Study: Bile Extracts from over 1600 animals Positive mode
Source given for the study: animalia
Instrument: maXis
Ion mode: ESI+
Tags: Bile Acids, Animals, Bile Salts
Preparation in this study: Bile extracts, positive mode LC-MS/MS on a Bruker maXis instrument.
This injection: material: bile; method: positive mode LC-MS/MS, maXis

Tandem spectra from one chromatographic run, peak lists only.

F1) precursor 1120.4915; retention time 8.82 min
{"mz": [146.984, 184.073, 598.485, 721.466, 722.479, 780.546, 781.415, 781.553, 782.548, 848.542], "intensity": [28, 11, 9, 19, 13, 100, 10, 65, 16, 15]}

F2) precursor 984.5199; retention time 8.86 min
{"mz": [146.979, 575.502, 597.482, 598.498, 721.474, 722.485, 780.556, 781.483, 781.552, 782.588], "intensity": [24, 12, 39, 15, 31, 24, 100, 19, 55, 18]}

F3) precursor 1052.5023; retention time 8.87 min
{"mz": [146.981, 597.491, 721.480, 722.479, 780.417, 780.552, 781.463, 781.552, 782.494, 782.556], "intensity": [12, 17, 30, 15, 13, 100, 10, 49, 12, 21]}

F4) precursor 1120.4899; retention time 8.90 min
{"mz": [146.981, 226.950, 264.263, 597.484, 721.486, 780.553, 781.554, 782.551, 848.527, 849.536], "intensity": [22, 13, 13, 16, 16, 100, 35, 12, 16, 13]}

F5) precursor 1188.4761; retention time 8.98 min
{"mz": [184.080, 721.435, 721.469, 780.453, 780.555, 781.540, 782.571, 806.563, 807.585, 848.550], "intensity": [14, 9, 11, 10, 100, 32, 11, 9, 9, 9]}

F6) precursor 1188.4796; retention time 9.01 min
{"mz": [226.949, 270.967, 721.465, 780.551, 781.500, 781.552, 782.559, 788.507, 807.569, 848.543], "intensity": [11, 8, 11, 100, 17, 41, 17, 16, 13, 12]}

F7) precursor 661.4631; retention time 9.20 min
{"mz": [207.061, 225.038, 225.074, 226.072, 489.318, 549.337, 601.447, 658.502, 659.515, 661.471], "intensity": [20, 26, 85, 23, 15, 30, 18, 21, 28, 100]}

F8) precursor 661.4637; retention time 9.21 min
{"mz": [207.065, 225.075, 226.078, 489.315, 549.346, 601.413, 601.449, 658.508, 659.494, 661.468], "intensity": [22, 80, 14, 13, 15, 14, 20, 32, 18, 100]}

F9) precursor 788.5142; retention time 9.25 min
{"mz": [120.964, 164.005, 184.073, 185.081, 226.954, 325.210, 329.238, 378.914, 649.523, 788.520], "intensity": [7, 12, 100, 14, 8, 6, 6, 6, 11, 34]}

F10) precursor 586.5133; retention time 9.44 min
{"mz": [107.969, 134.993, 158.965, 184.075, 226.946, 244.973, 349.241, 586.521], "intensity": [5, 10, 15, 7, 11, 7, 5, 100]}

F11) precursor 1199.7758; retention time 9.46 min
{"mz": [226.914, 226.955, 362.901, 430.911, 721.484, 780.555, 788.516, 1197.652, 1197.755, 1199.778], "intensity": [2, 5, 1, 1, 1, 2, 1, 2, 9, 100]}

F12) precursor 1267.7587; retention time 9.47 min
{"mz": [1199.529, 1199.706, 1199.780, 1200.598, 1200.643, 1200.780, 1201.613, 1201.689, 1201.776, 1202.784], "intensity": [6, 42, 100, 13, 17, 87, 6, 10, 28, 16]}

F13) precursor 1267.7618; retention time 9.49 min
{"mz": [898.426, 1199.509, 1199.776, 1200.544, 1200.588, 1200.761, 1201.791, 1201.868, 1202.742, 1202.811], "intensity": [5, 7, 100, 6, 7, 72, 31, 6, 6, 14]}

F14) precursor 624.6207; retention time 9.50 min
{"mz": [216.921, 226.950, 311.294, 340.356, 477.989, 540.003, 558.020, 622.025, 623.036, 624.623], "intensity": [16, 20, 16, 17, 11, 28, 11, 100, 17, 13]}

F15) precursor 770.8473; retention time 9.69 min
{"mz": [146.982, 158.964, 164.011, 184.070, 200.951, 226.951, 294.926, 362.922, 430.917, 604.536], "intensity": [7, 22, 7, 15, 11, 100, 7, 16, 11, 5]}

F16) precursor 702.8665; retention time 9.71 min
{"mz": [158.964, 216.920, 226.950, 227.951, 362.921, 430.893, 479.248, 591.382], "intensity": [21, 6, 100, 4, 7, 5, 5, 4]}

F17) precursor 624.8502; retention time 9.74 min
{"mz": [158.966, 200.951, 216.922, 226.954, 340.356, 476.004, 477.997, 540.005, 622.034, 623.028], "intensity": [19, 9, 17, 27, 7, 7, 7, 14, 100, 22]}

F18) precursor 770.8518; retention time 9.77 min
{"mz": [120.969, 158.962, 164.003, 184.063, 184.081, 200.956, 226.952, 294.939, 362.935, 430.913], "intensity": [8, 12, 11, 8, 8, 7, 100, 9, 15, 12]}

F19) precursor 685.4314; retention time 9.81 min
{"mz": [685.432], "intensity": [100]}

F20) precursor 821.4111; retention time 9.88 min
{"mz": [216.913, 226.924, 226.957, 270.993, 352.896, 685.436, 686.323, 686.387, 686.446, 687.463], "intensity": [8, 8, 26, 6, 11, 100, 9, 8, 34, 9]}

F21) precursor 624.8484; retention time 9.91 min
{"mz": [158.964, 200.954, 216.925, 226.951, 393.965, 540.018, 558.010, 621.926, 622.032, 623.030], "intensity": [19, 13, 24, 45, 8, 20, 10, 12, 100, 20]}

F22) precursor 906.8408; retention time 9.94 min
{"mz": [135.002, 158.968, 200.949, 216.920, 226.900, 226.952, 294.941, 362.929, 430.903, 722.490], "intensity": [9, 16, 6, 9, 6, 100, 11, 36, 17, 6]}

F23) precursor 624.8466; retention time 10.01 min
{"mz": [158.964, 216.920, 218.921, 226.950, 340.351, 455.979, 540.013, 558.013, 622.027, 623.022], "intensity": [21, 33, 10, 36, 11, 9, 15, 19, 100, 20]}

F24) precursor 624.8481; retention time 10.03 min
{"mz": [158.966, 216.924, 218.924, 226.951, 311.291, 340.357, 540.004, 558.018, 622.031, 623.027], "intensity": [29, 30, 10, 40, 14, 15, 21, 14, 100, 23]}

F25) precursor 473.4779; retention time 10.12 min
{"mz": [135.005, 158.961, 200.927, 200.954, 276.251, 291.241, 291.278, 292.283, 339.183, 473.482], "intensity": [24, 3, 3, 9, 13, 4, 22, 6, 3, 100]}

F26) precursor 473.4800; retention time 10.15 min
{"mz": [135.003, 158.965, 200.954, 276.254, 290.268, 291.276, 292.201, 304.274, 319.309, 473.480], "intensity": [28, 2, 4, 7, 4, 16, 2, 4, 4, 100]}

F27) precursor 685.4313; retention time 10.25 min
{"mz": [158.967, 161.129, 200.952, 216.918, 218.922, 226.953, 301.212, 319.221, 320.229, 685.431], "intensity": [13, 8, 7, 11, 9, 18, 20, 57, 17, 100]}

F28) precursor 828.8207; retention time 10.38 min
{"mz": [135.000, 158.958, 200.948, 216.921, 218.920, 226.950, 270.981, 294.934, 352.895, 420.873], "intensity": [11, 23, 19, 43, 11, 100, 11, 15, 20, 12]}

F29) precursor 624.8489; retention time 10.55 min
{"mz": [158.964, 200.948, 216.925, 218.913, 226.951, 477.989, 540.008, 622.033, 622.978, 623.026], "intensity": [20, 14, 29, 9, 45, 9, 19, 100, 10, 27]}

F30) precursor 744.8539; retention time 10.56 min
{"mz": [135.003, 158.963, 184.070, 200.952, 226.952, 270.973, 336.926, 338.966, 603.541, 604.545], "intensity": [17, 15, 11, 100, 32, 38, 23, 7, 15, 12]}

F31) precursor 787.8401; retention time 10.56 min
{"mz": [135.004, 158.960, 184.072, 185.073, 200.955, 216.921, 226.947, 270.976, 310.933, 504.255], "intensity": [11, 13, 100, 15, 22, 12, 41, 21, 9, 8]}

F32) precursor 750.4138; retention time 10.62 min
{"mz": [184.074, 226.952, 270.978, 616.548, 709.244, 709.375, 710.383, 711.380, 712.381, 750.412], "intensity": [6, 20, 8, 7, 9, 100, 47, 57, 15, 6]}

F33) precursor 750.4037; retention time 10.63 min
{"mz": [158.961, 216.922, 226.952, 270.977, 693.330, 709.377, 710.379, 711.374, 712.369, 750.413], "intensity": [6, 8, 17, 11, 6, 100, 58, 59, 15, 7]}

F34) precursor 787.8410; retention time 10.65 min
{"mz": [135.007, 158.966, 184.039, 184.070, 200.951, 226.950, 243.944, 244.979, 294.939, 336.920], "intensity": [12, 12, 10, 100, 13, 70, 19, 21, 12, 9]}

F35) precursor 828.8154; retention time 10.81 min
{"mz": [146.981, 158.967, 200.951, 216.924, 226.950, 352.896, 362.930, 420.865, 421.913, 647.497], "intensity": [16, 23, 12, 33, 100, 25, 26, 14, 12, 13]}

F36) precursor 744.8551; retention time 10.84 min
{"mz": [135.001, 158.966, 184.074, 200.912, 200.952, 226.952, 270.979, 294.940, 336.930, 603.530], "intensity": [30, 10, 14, 18, 100, 46, 62, 10, 15, 27]}

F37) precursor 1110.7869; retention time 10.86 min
{"mz": [158.964, 226.950, 270.982, 294.933, 362.925, 430.909, 498.903, 566.833, 566.894, 634.876], "intensity": [18, 100, 12, 19, 61, 64, 45, 11, 31, 34]}

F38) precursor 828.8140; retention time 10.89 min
{"mz": [135.003, 158.966, 216.923, 226.950, 270.969, 336.934, 352.898, 362.931, 420.879, 647.501], "intensity": [12, 13, 32, 100, 19, 10, 25, 27, 11, 13]}

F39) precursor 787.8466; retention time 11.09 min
{"mz": [134.999, 158.965, 184.074, 185.080, 186.080, 226.951, 242.924, 243.934, 311.932, 336.925], "intensity": [14, 12, 100, 11, 9, 76, 9, 10, 9, 10]}

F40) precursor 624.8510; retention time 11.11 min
{"mz": [158.962, 200.948, 216.916, 226.952, 311.296, 477.995, 540.005, 621.886, 622.030, 623.028], "intensity": [22, 15, 24, 40, 13, 12, 29, 13, 100, 19]}

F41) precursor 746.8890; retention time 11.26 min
{"mz": [135.003, 158.953, 184.073, 200.952, 226.952, 269.998, 270.979, 336.928, 603.539, 709.347], "intensity": [44, 13, 19, 100, 48, 10, 76, 25, 11, 9]}

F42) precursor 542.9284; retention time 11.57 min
{"mz": [134.018, 135.002, 136.008, 200.950, 202.991, 204.986, 226.960, 256.262, 270.970, 311.289], "intensity": [10, 100, 5, 26, 19, 5, 5, 14, 20, 8]}

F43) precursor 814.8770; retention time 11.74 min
{"mz": [134.983, 135.002, 184.075, 200.950, 202.993, 226.951, 268.949, 270.975, 336.912, 362.919], "intensity": [11, 31, 8, 32, 9, 66, 8, 100, 16, 17]}

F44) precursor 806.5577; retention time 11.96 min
{"mz": [146.983, 158.967, 184.073, 200.944, 226.953, 228.950, 623.466, 623.491, 625.502, 747.483], "intensity": [32, 16, 22, 10, 100, 8, 10, 15, 8, 10]}

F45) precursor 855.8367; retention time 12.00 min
{"mz": [158.963, 226.949, 243.934, 244.983, 312.043, 314.995, 362.918, 379.909, 430.914, 447.899], "intensity": [16, 100, 16, 15, 14, 11, 15, 19, 19, 20]}

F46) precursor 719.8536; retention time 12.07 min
{"mz": [107.964, 134.998, 158.960, 176.069, 226.953, 243.938, 244.975, 312.034, 315.018, 600.523], "intensity": [8, 8, 27, 20, 100, 35, 12, 13, 8, 8]}

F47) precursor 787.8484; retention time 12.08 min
{"mz": [134.996, 158.963, 184.073, 185.076, 185.989, 200.955, 226.952, 243.941, 270.982, 481.231], "intensity": [14, 27, 77, 12, 9, 10, 100, 20, 26, 12]}

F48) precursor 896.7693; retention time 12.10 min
{"mz": [134.998, 158.966, 216.927, 226.951, 270.947, 336.931, 354.894, 362.914, 420.887, 430.920], "intensity": [11, 17, 23, 100, 10, 14, 10, 13, 19, 11]}

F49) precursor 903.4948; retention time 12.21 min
{"mz": [158.966, 226.951, 283.011, 286.987, 294.933, 305.005, 362.928, 430.915, 498.905, 903.496], "intensity": [9, 90, 33, 100, 9, 9, 26, 16, 11, 27]}

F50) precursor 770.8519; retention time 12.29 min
{"mz": [146.983, 158.963, 184.073, 226.951, 227.956, 362.925, 430.912], "intensity": [6, 17, 19, 100, 4, 22, 12]}

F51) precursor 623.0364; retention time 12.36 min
{"mz": [351.956, 393.971, 413.972, 455.979, 475.990, 477.987, 478.990, 540.008, 541.010, 558.016], "intensity": [13, 26, 21, 18, 22, 34, 15, 100, 13, 24]}

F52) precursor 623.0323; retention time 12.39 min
{"mz": [331.952, 393.972, 413.971, 415.975, 455.986, 475.995, 477.986, 540.006, 558.012, 623.032], "intensity": [14, 33, 18, 19, 27, 31, 44, 100, 28, 87]}

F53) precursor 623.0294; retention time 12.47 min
{"mz": [393.969, 413.978, 415.970, 455.983, 475.995, 477.988, 540.007, 541.009, 558.016, 623.031], "intensity": [27, 14, 14, 24, 28, 41, 93, 15, 30, 100]}

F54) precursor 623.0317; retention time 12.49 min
{"mz": [289.945, 331.950, 393.974, 413.979, 455.982, 475.990, 477.986, 540.005, 558.013, 623.031], "intensity": [17, 15, 33, 17, 22, 33, 54, 99, 44, 100]}

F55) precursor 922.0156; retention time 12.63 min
{"mz": [301.095, 341.238, 622.043, 644.001, 781.754, 790.005, 829.232, 922.028], "intensity": [7, 5, 10, 6, 6, 8, 5, 100]}

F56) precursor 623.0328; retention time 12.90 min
{"mz": [331.955, 393.972, 413.975, 415.973, 455.988, 475.994, 477.989, 540.007, 558.016, 623.034], "intensity": [18, 26, 16, 15, 22, 26, 38, 100, 35, 86]}

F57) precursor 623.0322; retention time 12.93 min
{"mz": [331.952, 393.970, 413.975, 415.972, 455.989, 475.996, 477.989, 540.007, 558.019, 623.031], "intensity": [13, 22, 16, 14, 21, 24, 39, 100, 34, 90]}

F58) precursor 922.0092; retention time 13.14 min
{"mz": [622.009, 922.018], "intensity": [5, 100]}

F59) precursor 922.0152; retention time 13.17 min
{"mz": [301.145, 302.128, 565.962, 622.053, 790.983, 922.012], "intensity": [6, 6, 5, 4, 4, 100]}

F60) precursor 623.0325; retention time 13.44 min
{"mz": [331.955, 393.971, 413.977, 415.972, 455.986, 475.992, 477.990, 540.005, 558.019, 623.030], "intensity": [13, 23, 19, 15, 20, 26, 44, 100, 35, 91]}

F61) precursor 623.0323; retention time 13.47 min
{"mz": [331.955, 393.972, 413.976, 415.972, 455.987, 475.991, 477.987, 540.005, 558.018, 623.031], "intensity": [13, 21, 13, 14, 21, 20, 40, 100, 33, 94]}

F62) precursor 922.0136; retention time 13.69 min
{"mz": [233.117, 301.148, 355.792, 612.891, 622.019, 790.006, 922.016], "intensity": [3, 4, 3, 3, 4, 4, 100]}

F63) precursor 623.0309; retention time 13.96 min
{"mz": [331.954, 393.971, 413.977, 415.974, 455.987, 475.991, 477.990, 540.006, 558.015, 623.031], "intensity": [14, 24, 14, 14, 25, 24, 43, 100, 37, 97]}

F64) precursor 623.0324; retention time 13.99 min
{"mz": [331.951, 393.970, 413.978, 415.972, 455.987, 475.995, 477.989, 540.006, 558.016, 623.032], "intensity": [14, 27, 15, 14, 24, 25, 43, 100, 36, 90]}
